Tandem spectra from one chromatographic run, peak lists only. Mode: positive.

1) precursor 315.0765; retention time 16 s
>30%: 315.077
10-30%: 182.041,257.072
<10%: 132.064,138.051,154.009,160.058,211.067,239.061,258.075

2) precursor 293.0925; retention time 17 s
>30%: 132.063,160.057
10-30%: 86.059,114.053
<10%: 74.059,88.038,102.053,104.069,133.066,161.061

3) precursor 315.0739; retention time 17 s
>30%: 315.074
10-30%: 182.039,257.069
<10%: 132.062,154.007,156.023,160.056,183.042,239.060,258.072

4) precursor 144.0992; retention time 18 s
>30%: 144.099
10-30%: 84.044,84.080
<10%: 102.052

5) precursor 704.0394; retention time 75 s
>30%: 644.010
10-30%: 602.018,645.010
<10%: 135.004

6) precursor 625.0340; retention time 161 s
>30%: 622.029
10-30%: 540.006,623.031
<10%: 393.971,455.989,477.988,558.016

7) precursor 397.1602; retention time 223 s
>30%: 397.160
10-30%: 361.183
<10%: 133.969

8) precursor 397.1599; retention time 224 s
>30%: 397.161
<10%: 140.066,361.182

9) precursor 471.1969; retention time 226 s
>30%: 471.197
10-30%: 435.217
<10%: 156.077,259.116,436.226

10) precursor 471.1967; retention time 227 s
>30%: 471.197
10-30%: 435.222
<10%: 217.060,436.223

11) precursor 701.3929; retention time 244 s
>30%: 701.393
10-30%: 644.005
<10%: 80.948,135.004,643.932,645.013

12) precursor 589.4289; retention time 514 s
>30%: 589.430
10-30%: 519.264,587.547
<10%: 520.280

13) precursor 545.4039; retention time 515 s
>30%: 545.404

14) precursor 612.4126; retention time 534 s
>30%: 612.415
10-30%: 140.069
<10%: 123.083,209.079,301.206,309.167,311.293,325.162,609.310,609.359

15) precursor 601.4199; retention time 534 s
>30%: 301.211
10-30%: 80.947,123.040,137.057,140.070,181.085,209.076,267.120,447.288,599.367

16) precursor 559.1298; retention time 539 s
>30%: 559.131
<10%: 559.414

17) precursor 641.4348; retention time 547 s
>30%: 641.434
10-30%: 283.263,311.296
<10%: 184.070,184.887,242.845,638.620,639.409,639.616

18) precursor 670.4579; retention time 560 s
>30%: 670.456
10-30%: 311.295
<10%: 80.948,251.091,312.300

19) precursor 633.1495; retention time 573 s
>30%: 633.150
<10%: 123.041,184.890,223.064,224.065,226.039,301.057,355.068,357.070,358.067

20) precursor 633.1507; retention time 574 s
>30%: 633.148
<10%: 184.890,223.065,225.039,267.003,287.009,355.066,356.071,357.072,358.065

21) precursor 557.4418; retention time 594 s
>30%: 557.438
10-30%: 184.888
<10%: 80.950,183.063,185.889,282.278,346.787

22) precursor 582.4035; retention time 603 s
>30%: 582.403
10-30%: 123.042,579.663
<10%: 121.102,184.892,242.852,295.160,578.665,580.668

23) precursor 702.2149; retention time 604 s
>30%: 223.063,299.062,355.071,356.070,359.031
10-30%: 281.052,285.012,357.069,371.101,429.091

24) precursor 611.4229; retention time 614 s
>30%: 611.423
10-30%: 283.260
<10%: 80.948,184.889,284.812,344.771

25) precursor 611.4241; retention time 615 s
>30%: 611.424
<10%: 107.966,123.041,165.109,184.885,255.056,255.231,283.264,355.073,609.341

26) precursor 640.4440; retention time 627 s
>30%: 640.447
10-30%: 283.261,311.295
<10%: 138.908,179.063,251.090,284.816,638.608

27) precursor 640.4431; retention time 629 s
>30%: 640.441
10-30%: 283.263,311.298
<10%: 80.947,123.042,162.906,184.892,209.077,284.812,638.609

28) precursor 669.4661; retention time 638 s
>30%: 669.470
10-30%: 284.814,311.294
<10%: 181.083,184.888,221.113,285.821,309.163,666.643,667.407

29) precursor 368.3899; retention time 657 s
>30%: 368.390
<10%: 80.946,123.043,179.070,209.078,237.111,295.151

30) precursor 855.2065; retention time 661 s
>30%: 355.071,855.208
10-30%: 299.062,356.073,357.069,371.102,431.085
<10%: 223.065,359.030,361.025

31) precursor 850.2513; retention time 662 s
>30%: 355.070,356.069,371.101
10-30%: 223.064,281.051,297.083,299.061,359.028,372.103,429.088

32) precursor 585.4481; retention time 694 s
>30%: 585.448
10-30%: 529.377
<10%: 80.948,82.944,123.041,183.064,197.081,237.109,357.156,582.359

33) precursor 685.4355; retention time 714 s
>30%: 685.435

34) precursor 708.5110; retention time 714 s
>30%: 495.266,551.329,552.333,607.392,608.391,663.453,664.456
10-30%: 439.208,496.269,665.461

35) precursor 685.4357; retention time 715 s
>30%: 685.435

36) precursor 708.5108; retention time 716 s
>30%: 495.267,551.329,552.334,607.392,608.393,663.452
10-30%: 439.199,496.266,664.453,665.457

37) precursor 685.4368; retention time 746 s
>30%: 685.436
<10%: 90.979,123.043,216.923,226.954,237.114,267.116,683.330,683.454,683.643

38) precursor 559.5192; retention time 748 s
>30%: 559.518
<10%: 123.040,132.988,158.963,181.084,195.101,295.156,557.300,557.402,557.495

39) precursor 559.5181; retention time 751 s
>30%: 559.516
10-30%: 123.042
<10%: 90.976,158.966,181.084,209.082,226.949,255.122,557.431,557.487

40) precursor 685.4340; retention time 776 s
>30%: 685.435
<10%: 64.979,123.041,158.963,181.082,195.099,226.954,325.163,341.160,683.435

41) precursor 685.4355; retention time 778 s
>30%: 685.437
10-30%: 226.954
<10%: 123.041,181.083,216.925,295.163,369.189,515.238,683.426,683.639

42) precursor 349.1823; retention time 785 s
>30%: 349.183
10-30%: 347.173
<10%: 178.629,293.144

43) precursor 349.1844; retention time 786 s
>30%: 349.184
10-30%: 347.168
<10%: 80.948,90.977,179.067,184.888,249.112

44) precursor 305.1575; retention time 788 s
>30%: 305.156
10-30%: 91.054,167.993,212.239,303.139
<10%: 303.309

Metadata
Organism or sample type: Homo sapiens
Acquired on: maXis
Preparation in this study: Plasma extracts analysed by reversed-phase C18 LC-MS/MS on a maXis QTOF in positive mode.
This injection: material: blood plasma; method: C18 reversed phase, positive mode, maXis QTOF
Dataset: ONR - Human-Plasma - QTOF
